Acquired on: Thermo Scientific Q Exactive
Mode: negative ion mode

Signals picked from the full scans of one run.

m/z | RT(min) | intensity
505.186 | 2.87 | 1.2e5
136.040 | 2.87 | 2.5e5
576.229 | 2.87 | 1.2e5
478.226 | 2.88 | 4.0e5
271.155 | 2.88 | 1.3e5
137.986 | 2.88 | 1.3e5
227.059 | 2.88 | 1.2e5
174.059 | 2.88 | 3.8e5
314.241 | 2.88 | 1.1e5
460.216 | 2.89 | 7.9e5
149.009 | 2.89 | 3.3e5
503.337 | 2.89 | 1.5e5
265.144 | 2.89 | 1.3e5
166.040 | 2.89 | 2.8e5
185.118 | 2.89 | 2.2e5
283.155 | 2.89 | 2.1e5
327.181 | 2.89 | 1.6e5
377.233 | 2.89 | 1.2e5
173.118 | 2.89 | 1.2e5
464.247 | 2.90 | 4.6e5
448.216 | 2.90 | 3.9e5
574.268 | 2.90 | 3.5e5
90.019 | 2.90 | 2.9e5
226.060 | 2.90 | 1.6e5
602.246 | 2.90 | 1.6e5
199.097 | 2.90 | 1.2e5
574.214 | 2.90 | 1.1e5
490.263 | 2.90 | 6.2e5
313.238 | 2.90 | 5.5e5
446.201 | 2.90 | 5.4e5
331.191 | 2.90 | 2.3e5
492.279 | 2.90 | 2.0e5
281.139 | 2.90 | 1.5e5
466.263 | 2.90 | 1.4e5
512.637 | 2.90 | 1.1e5
135.045 | 2.91 | 3.6e5
513.919 | 2.91 | 3.6e5
157.050 | 2.91 | 1.6e5
405.285 | 2.91 | 1.6e5
185.081 | 2.91 | 1.7e5
287.150 | 2.91 | 1.4e5
511.895 | 2.91 | 1.1e5
140.035 | 2.92 | 7.1e5
462.231 | 2.92 | 5.7e5
333.207 | 2.92 | 3.4e5
271.119 | 2.92 | 2.0e5
241.108 | 2.92 | 1.5e5
211.097 | 2.92 | 1.4e5
285.170 | 2.92 | 1.2e5
517.283 | 2.92 | 7.0e5
184.025 | 2.92 | 3.9e5
351.217 | 2.92 | 3.0e5
96.045 | 2.92 | 2.8e5
317.175 | 2.92 | 2.3e5
491.358 | 2.92 | 1.5e5
441.020 | 2.92 | 1.5e5
462.196 | 2.92 | 1.4e5
626.266 | 2.92 | 1.3e5
267.160 | 2.92 | 1.1e5
213.113 | 2.92 | 1.1e5
271.625 | 2.93 | 4.3e5
514.653 | 2.93 | 4.2e5
127.076 | 2.93 | 1.5e5
365.196 | 2.93 | 1.3e5
183.102 | 2.93 | 1.2e5
153.092 | 2.93 | 1.2e5
550.214 | 2.93 | 1.1e5
463.327 | 2.93 | 7.2e5
270.617 | 2.93 | 5.0e5
514.664 | 2.93 | 3.4e5
241.039 | 2.93 | 2.7e5
415.139 | 2.93 | 1.5e5
171.102 | 2.94 | 5.8e5
147.066 | 2.94 | 4.3e5
209.045 | 2.94 | 3.3e5
151.040 | 2.94 | 2.7e5
99.045 | 2.94 | 1.7e5
201.149 | 2.94 | 1.1e5
169.050 | 2.94 | 1.1e5
260.104 | 2.95 | 3.6e5
514.645 | 2.95 | 1.9e5
325.165 | 2.95 | 1.3e5
146.024 | 2.95 | 2.8e5
311.222 | 2.95 | 2.1e5
464.330 | 2.95 | 2.0e5
438.231 | 2.96 | 4.6e5
389.256 | 2.96 | 2.3e5
434.200 | 2.96 | 1.7e5
461.181 | 2.96 | 1.4e5
440.247 | 2.96 | 1.2e5
101.060 | 2.96 | 4.1e5
436.216 | 2.96 | 3.7e5
111.013 | 2.96 | 2.1e5
83.025 | 2.97 | 1.3e5
166.062 | 2.97 | 1.3e5
206.082 | 2.98 | 4.9e5
136.891 | 2.98 | 4.6e5
522.183 | 2.98 | 3.1e5
135.894 | 2.98 | 1.9e5
194.057 | 2.98 | 1.5e5
